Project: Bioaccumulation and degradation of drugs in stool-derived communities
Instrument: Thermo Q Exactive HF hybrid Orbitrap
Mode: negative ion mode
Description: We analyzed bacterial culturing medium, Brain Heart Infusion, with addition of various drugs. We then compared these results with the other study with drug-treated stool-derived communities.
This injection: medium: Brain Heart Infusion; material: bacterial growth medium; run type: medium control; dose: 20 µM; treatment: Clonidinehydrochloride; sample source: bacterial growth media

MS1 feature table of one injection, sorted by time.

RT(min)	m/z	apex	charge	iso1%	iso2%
2.88	166.965	2.0e5	-	-	-
2.88	412.257	1.6e5	-	-	-
2.88	395.131	1.5e5	-	-	-
2.88	304.145	1.4e5	-	-	-
2.89	304.115	6.3e5	-	-	-
2.89	473.091	5.5e5	-	-	-
2.89	178.072	5.1e5	-	-	-
2.89	544.226	5.0e5	-	-	-
2.89	329.147	4.4e5	-	-	-
2.89	460.205	3.4e5	-	-	-
2.89	447.174	2.7e5	-	-	-
2.89	422.178	2.5e5	-	-	-
2.89	348.141	2.1e5	-	-	-
2.89	487.216	1.9e5	-	-	-
2.89	375.152	1.7e5	-	-	-
2.89	246.109	7.9e5	-	-	-
2.89	253.131	7.0e5	-	-	-
2.89	677.338	3.8e5	-	-	-
2.89	236.023	3.4e5	-	-	-
2.89	206.066	3.0e5	-	-	-
2.89	191.002	2.5e5	-	-	-
2.89	343.162	2.3e5	-	-	-
2.89	420.236	1.8e5	-	-	-
2.89	400.232	1.8e5	-	-	-
2.90	115.003	9.7e5	-	-	-
2.90	161.056	9.3e5	-	-	-
2.90	537.063	5.9e5	-	-	-
2.90	114.019	5.4e5	-	-	-
2.90	373.065	4.6e5	-	-	-
2.90	185.056	3.7e5	-	-	-
2.90	133.027	3.5e5	-	-	-
2.90	405.071	3.4e5	-	-	-
2.90	88.987	3.3e5	-	-	-
2.90	301.044	2.8e5	-	-	-
2.90	543.243	2.1e5	-	-	-
2.90	198.991	1.8e5	-	-	-
2.90	310.152	1.8e5	-	-	-
2.90	406.075	1.8e5	-	-	-
2.90	242.998	1.7e5	-	-	-
2.90	457.135	1.7e5	-	-	-
2.90	386.241	1.7e5	-	-	-
2.91	191.070	1.2e6	-	-	-
2.91	483.294	8.6e5	1	27	-
2.91	257.125	4.0e5	-	-	-
2.91	308.162	3.6e5	-	-	-
2.91	415.124	3.4e5	-	-	-
2.91	371.157	3.0e5	-	-	-
2.91	279.018	1.9e5	-	-	-
2.91	329.194	1.4e5	-	-	-
2.91	617.243	1.4e5	-	-	-
2.91	322.045	1.2e6	-	-	-
2.91	342.143	6.5e5	-	-	-
2.91	202.083	5.9e5	-	-	-
2.91	294.928	5.0e5	-	-	-
2.91	158.925	4.7e5	-	-	-
2.91	443.632	4.2e5	2	54	-
2.91	257.114	3.9e5	-	-	-
2.91	488.878	3.7e5	-	-	-
2.91	178.940	3.6e5	-	-	-
2.91	581.271	3.6e5	-	-	-
2.91	210.962	3.6e5	-	-	-
2.91	420.022	3.5e5	-	-	-
2.91	559.238	3.2e5	-	-	-
2.91	355.103	2.7e5	-	-	-
2.91	204.015	2.3e5	-	-	-
2.91	73.230	1.9e5	-	-	-
2.91	92.006	1.8e5	-	-	-
2.91	332.110	1.6e5	-	-	-
2.91	443.191	1.3e5	-	-	-
2.92	303.131	5.8e5	-	-	-
2.92	197.895	4.7e5	-	-	-
2.92	178.884	3.5e5	-	-	-
2.92	264.147	3.4e5	-	-	-
2.92	238.002	2.9e5	-	-	-
2.92	216.928	2.7e5	-	-	-
2.92	272.089	2.7e5	-	-	-
2.92	96.701	2.6e5	-	-	-
2.92	112.936	2.4e5	-	-	-
2.92	251.115	2.4e5	-	-	-
2.92	331.055	2.3e5	-	-	-
2.92	97.238	2.3e5	-	-	-
2.92	277.033	2.2e5	-	-	-
2.93	164.956	3.5e5	-	-	-
2.93	301.188	2.9e5	-	-	-
2.93	412.113	2.6e5	-	-	-
2.93	114.055	1.4e5	-	-	-
2.94	369.058	9.0e5	-	-	-
2.94	467.035	8.5e5	-	-	-
2.94	300.049	6.0e5	-	-	-
2.94	383.059	5.1e5	-	-	-
2.94	433.158	4.6e5	-	-	-
2.94	330.071	3.2e5	-	-	-
2.94	85.029	2.8e5	-	-	-
2.94	372.082	2.4e5	-	-	-
2.94	270.157	2.0e5	-	-	-
2.94	376.136	1.7e5	-	-	-
2.94	479.146	1.5e5	-	-	-
2.94	274.105	1.1e6	-	-	-
2.94	673.270	5.5e5	1	39	-
2.94	543.170	5.3e5	-	-	-
2.94	362.121	4.7e5	-	-	-
2.94	297.083	2.9e5	-	-	-
2.94	404.131	2.7e5	-	-	-
2.94	375.152	2.2e5	-	-	-
2.94	248.077	2.0e5	-	-	-
2.94	199.001	1.4e5	-	-	-
2.95	393.222	1.4e6	-	-	-
2.95	309.132	1.4e6	-	-	-
2.95	308.099	1.2e6	1	18	-
2.95	246.073	1.2e6	-	-	-
2.95	445.193	1.1e6	-	-	-
2.95	156.077	1.0e6	-	-	-
2.95	180.148	8.1e5	-	-	-
2.95	619.306	7.1e5	-	-	-
2.95	268.055	7.0e5	-	-	-
2.95	444.247	6.4e5	-	-	-
2.95	195.051	6.2e5	-	-	-
2.95	93.045	4.0e5	-	-	-
2.95	420.174	3.4e5	-	-	-
2.95	673.318	3.3e5	-	-	-
2.95	293.099	3.2e5	-	-	-
2.95	351.141	2.9e5	-	-	-
2.95	367.136	2.9e5	-	-	-
2.95	110.072	2.6e5	-	-	-
2.95	262.105	2.4e5	-	-	-
2.95	307.115	2.4e5	-	-	-
2.95	137.035	2.0e5	-	-	-
2.95	293.049	1.5e5	-	-	-
2.95	177.059	1.3e5	-	-	-
2.96	188.067	1.2e6	-	-	-
2.96	242.151	1.1e6	-	-	-
2.96	259.105	1.1e6	-	-	-
2.96	190.072	9.2e5	-	-	-
2.96	345.214	8.6e5	1	16	-
2.96	292.115	8.5e5	1	13	-
2.96	266.088	8.3e5	-	-	-
2.96	118.050	7.2e5	-	-	-
2.96	155.059	6.5e5	-	-	-
2.96	290.100	6.2e5	1	12	-
2.96	239.115	6.0e5	-	-	-
2.96	236.078	4.5e5	-	-	-
2.96	423.163	4.5e5	2	38	-
2.96	505.179	4.4e5	-	-	-
2.96	376.101	3.7e5	-	-	-
2.96	455.263	3.2e5	-	-	-
2.96	372.226	3.0e5	-	-	-
2.96	379.136	2.9e5	-	-	-
2.96	402.236	2.8e5	-	-	-
2.96	430.231	2.5e5	-	-	-
2.96	132.923	2.0e5	-	-	-
2.96	498.233	2.0e5	-	-	-
2.96	439.194	1.5e5	-	-	-
2.96	441.211	1.4e5	-	-	-
2.96	373.209	1.3e6	1	21	-
2.96	243.062	1.1e6	-	-	-
2.96	215.067	1.0e6	-	-	-
2.96	171.041	8.1e5	-	-	-
2.96	325.162	6.7e5	-	-	-
2.96	162.040	6.2e5	-	-	-
2.96	145.131	5.8e5	-	-	-
2.96	320.110	5.7e5	-	-	-
2.96	189.051	4.6e5	-	-	-
2.96	153.148	4.6e5	-	-	-
2.96	289.116	4.6e5	-	-	-
2.96	472.205	4.5e5	-	-	-
2.96	359.194	4.3e5	1	22	-
2.96	358.210	4.3e5	-	-	-
2.96	280.104	4.0e5	-	-	-
2.96	460.241	3.8e5	-	-	-
2.96	388.220	3.7e5	-	-	-
2.96	61.987	3.6e5	-	-	-
2.96	516.279	3.3e5	-	-	-
2.96	387.152	3.1e5	-	-	-
2.96	145.093	2.9e5	-	-	-
2.96	391.148	2.8e5	-	-	-
2.96	340.163	2.7e5	-	-	-
2.96	250.093	2.6e5	-	-	-
2.96	276.084	2.3e5	-	-	-
2.96	429.247	1.9e5	-	-	-
2.96	531.206	1.8e5	-	-	-
2.96	531.279	1.7e5	-	-	-
2.96	416.215	1.7e5	-	-	-
2.96	108.056	1.6e5	-	-	-
2.96	473.274	1.4e5	-	-	-
2.96	367.174	1.3e5	-	-	-
2.96	517.263	1.3e5	-	-	-
2.96	459.258	1.2e5	-	-	-
2.96	408.199	1.2e5	-	-	-
2.97	211.083	1.1e6	1	10	-
2.97	116.928	9.3e5	-	-	-
2.97	145.065	7.8e5	-	-	-
2.97	287.173	7.8e5	-	-	-
2.97	115.920	6.9e5	-	-	-
2.97	388.147	6.8e5	-	-	-
2.97	406.220	6.3e5	-	-	-
2.97	145.128	6.0e5	-	-	-
2.97	460.224	6.0e5	-	-	-
2.97	361.137	4.5e5	-	-	-
2.97	337.125	4.5e5	1	29	-
2.97	492.294	4.1e5	-	-	-
2.97	305.018	3.4e5	-	-	-
2.97	245.089	3.0e5	-	-	-
2.97	382.173	3.0e5	-	-	-
2.97	326.147	2.9e5	-	-	-
2.97	357.104	2.8e5	-	-	-
2.97	331.126	2.7e5	-	-	-
2.97	485.201	2.6e5	-	-	-
2.97	474.257	2.3e5	-	-	-
2.97	296.136	2.2e5	-	-	-
2.97	814.794	1.9e5	-	-	-
2.97	444.174	1.8e5	-	-	-
2.97	349.137	1.7e5	-	-	-
2.97	432.174	1.3e5	-	-	-
2.97	419.142	1.3e5	-	-	-
2.97	344.194	1.3e5	-	-	-
2.97	245.023	1.3e5	-	-	-
2.98	497.102	4.3e5	-	-	-
2.98	347.121	3.9e5	-	-	-
2.98	365.120	3.5e5	-	-	-
2.98	317.183	2.6e5	-	-	-
2.98	395.131	2.4e5	-	-	-
2.98	390.116	2.1e5	-	-	-
2.98	403.147	2.1e5	-	-	-
2.98	318.095	2.0e5	-	-	-
2.98	314.055	1.8e5	-	-	-
2.98	428.227	1.6e5	-	-	-
2.98	217.083	1.6e5	-	-	-
2.98	279.066	1.2e5	-	-	-
2.99	282.121	1.1e6	1	14	-
2.99	294.083	1.0e6	-	-	-
2.99	491.163	9.5e5	1	22	-
2.99	348.105	7.4e5	1	15	-
2.99	519.159	3.5e5	-	-	-
2.99	316.115	2.6e5	-	-	-
2.99	306.095	1.7e5	-	-	-
2.99	314.113	1.5e5	-	-	-
2.99	171.006	1.4e5	-	-	-
2.99	377.132	1.2e5	-	-	-
2.99	245.126	8.7e5	-	-	-
2.99	274.152	7.8e5	-	-	-
2.99	462.185	3.7e5	-	-	-
2.99	229.047	3.7e5	-	-	-
2.99	317.110	3.0e5	-	-	-
2.99	242.078	2.9e5	-	-	-
2.99	532.238	2.7e5	1	36	-
2.99	660.809	2.4e5	2	76	-
2.99	490.179	2.3e5	-	-	-
2.99	520.750	1.6e5	2	63	-
2.99	312.132	1.5e5	-	-	-
2.99	540.172	1.4e5	-	-	-
3.00	190.971	7.9e5	1	6	-
3.00	201.051	6.1e5	-	-	-
3.00	317.147	5.0e5	-	-	-
3.00	345.178	4.7e5	1	17	-
3.00	404.143	4.0e5	1	12	-
3.00	191.009	3.4e5	-	-	-
3.00	217.119	3.0e5	-	-	-
3.00	224.067	3.0e5	-	-	-
3.00	414.284	1.7e5	-	-	-
3.00	538.706	1.5e5	2	32	-
3.00	681.178	1.4e5	-	-	-
3.00	487.252	1.4e5	-	-	-
3.00	522.241	1.4e5	-	-	-
3.00	336.042	1.4e5	2	46	-
3.00	373.184	1.3e5	-	-	-
3.00	422.088	1.2e5	-	-	-
3.00	381.115	1.2e5	-	-	-
3.01	230.126	7.2e5	-	-	-
3.01	115.920	5.6e5	-	-	-
3.01	374.132	3.1e5	-	-	-
3.01	304.526	2.5e5	-	-	-
3.01	704.239	1.6e5	-	-	-
3.01	610.060	1.4e5	-	-	-
3.01	302.147	7.6e5	1	10	10
3.01	268.105	3.9e5	-	-	-
3.01	303.168	2.4e5	-	-	-
3.01	161.093	2.2e5	-	-	-
3.01	361.045	2.0e5	-	-	-
3.01	487.211	1.8e5	2	36	-
3.01	473.092	1.5e5	-	-	-
3.01	191.035	1.3e5	-	-	-
3.01	340.126	1.3e5	-	-	-
3.02	335.157	6.7e5	1	15	-
3.02	269.089	5.6e5	1	15	-
3.02	324.529	4.9e5	-	-	-
3.02	521.739	2.3e5	-	-	-
3.02	652.343	2.0e5	1	52	-
3.02	386.278	1.7e5	-	-	-
3.02	359.169	1.6e5	-	-	-
3.02	513.124	1.4e5	-	-	-
3.02	228.063	1.3e5	-	-	-
3.02	569.684	1.3e5	2	51	-
3.03	549.217	1.3e6	1	22	6
3.03	191.069	7.7e5	-	-	-
3.03	301.163	5.9e5	1	14	-
3.03	260.137	5.3e5	1	9	-
3.03	190.968	4.9e5	-	-	-
3.03	273.157	4.5e5	1	14	-
3.03	395.241	3.9e5	1	22	-
3.03	203.103	3.5e5	-	-	-
3.03	589.279	3.3e5	2	48	-
3.03	616.295	1.3e5	1	49	-
3.03	620.218	1.3e5	-	-	-
3.03	477.148	1.2e5	-	-	-
3.04	288.132	4.7e5	-	-	-
3.04	287.148	2.7e5	-	-	-
3.04	184.001	2.3e5	-	-	-
3.04	403.183	1.5e5	-	-	-
3.04	402.199	7.7e5	1	16	-
3.04	333.059	7.7e5	1	11	-
3.04	259.141	7.2e5	1	10	7
3.04	361.173	3.5e5	-	-	-
3.04	319.037	1.7e5	-	-	-
3.04	405.127	1.6e5	-	-	-
3.04	352.108	1.3e5	-	-	-
3.04	333.178	1.3e5	-	-	-
3.04	304.034	1.3e5	-	-	-
3.05	621.201	5.5e5	1	33	9
3.05	515.320	4.1e5	1	25	-
3.05	389.168	2.5e5	1	16	-
3.05	360.189	2.3e5	-	-	-
3.05	564.180	2.1e5	-	-	-
3.05	606.075	2.0e5	-	-	-
3.06	549.181	5.7e5	-	-	-
3.06	578.689	4.5e5	2	53	-
3.06	324.037	3.6e5	2	21	-
3.06	388.184	3.1e5	-	-	-
3.06	191.010	2.5e5	-	-	-
3.06	492.159	2.4e5	-	-	-
3.06	338.067	2.1e5	-	-	-
3.06	375.152	2.1e5	-	-	-
3.06	458.078	1.8e5	-	-	-
3.06	347.157	5.1e5	-	-	-
3.07	116.071	1.2e6	-	-	-
3.07	113.936	8.3e5	-	-	-
3.07	344.040	2.9e5	2	28	-
3.07	195.859	2.4e5	-	-	-
3.07	291.794	2.2e5	-	-	-
3.07	79.956	2.1e5	-	-	-
3.08	210.904	1.4e6	-	-	-
3.08	176.916	1.6e5	-	-	-
3.08	196.923	1.1e6	-	-	-
3.08	158.978	9.9e5	1	12	12
3.08	282.157	5.9e5	1	12	-
3.08	288.987	5.3e5	-	-	-
3.08	191.023	5.1e5	-	-	-
3.08	97.959	4.2e5	-	-	-
3.08	196.885	2.8e5	-	-	-
3.08	216.909	2.7e5	-	-	-
3.08	196.931	2.0e5	-	-	-
3.08	174.937	1.9e5	-	-	-
3.08	195.926	1.8e5	-	-	-
3.09	421.076	3.8e5	-	-	-
3.09	356.990	2.4e5	-	-	-
3.10	259.023	5.7e5	-	-	-
3.10	350.103	4.9e5	1	15	-
3.10	190.973	4.7e5	-	-	-
3.10	301.200	3.0e5	-	-	-
3.10	458.030	1.5e5	-	-	-
3.10	116.071	1.1e6	-	-	-
3.10	273.193	4.0e5	1	11	-
3.10	618.672	2.2e5	2	41	-
3.11	457.538	2.1e5	-	-	-
3.11	489.056	1.3e5	2	36	-
3.12	530.295	1.5e5	1	30	-
3.13	191.065	4.1e5	-	-	-
3.13	477.542	2.7e5	2	37	-
3.13	457.047	1.5e5	-	-	-
3.13	128.035	1.4e6	-	-	-
3.14	477.050	3.0e5	1	16	-
3.15	497.053	2.0e5	2	30	-
3.16	116.928	7.7e5	-	-	-
3.16	190.968	4.2e5	-	-	-
3.17	146.938	9.2e5	-	-	-
3.18	116.071	1.0e6	-	-	-
3.18	102.948	1.7e5	-	-	-
3.20	111.008	1.3e6	-	-	-
3.20	78.958	1.6e5	-	-	-
3.20	235.926	1.5e5	-	-	-
3.21	191.030	2.1e5	-	-	-
3.22	187.941	3.3e5	-	-	-
3.22	232.931	1.7e5	-	-	-
3.24	68.995	8.5e5	-	-	-
3.24	61.987	4.9e5	-	-	-
3.24	293.049	1.5e5	-	-	-
3.25	116.928	9.7e5	-	-	-
3.25	191.069	4.2e5	-	-	-
3.27	61.987	5.0e5	-	-	-
3.27	226.927	1.4e5	-	-	-
3.28	191.067	2.9e5	-	-	-
3.28	118.050	4.7e5	-	-	-
3.29	320.887	1.4e5	-	-	-
3.30	116.071	9.8e5	-	-	-
3.30	113.007	1.7e5	-	-	-
3.32	78.958	1.7e5	-	-	-
3.33	116.928	1.1e6	-	-	-
3.33	68.995	8.5e5	-	-	-
3.33	190.972	2.6e5	-	-	-
3.33	112.963	1.6e5	-	-	-
3.33	113.006	1.5e5	-	-	-
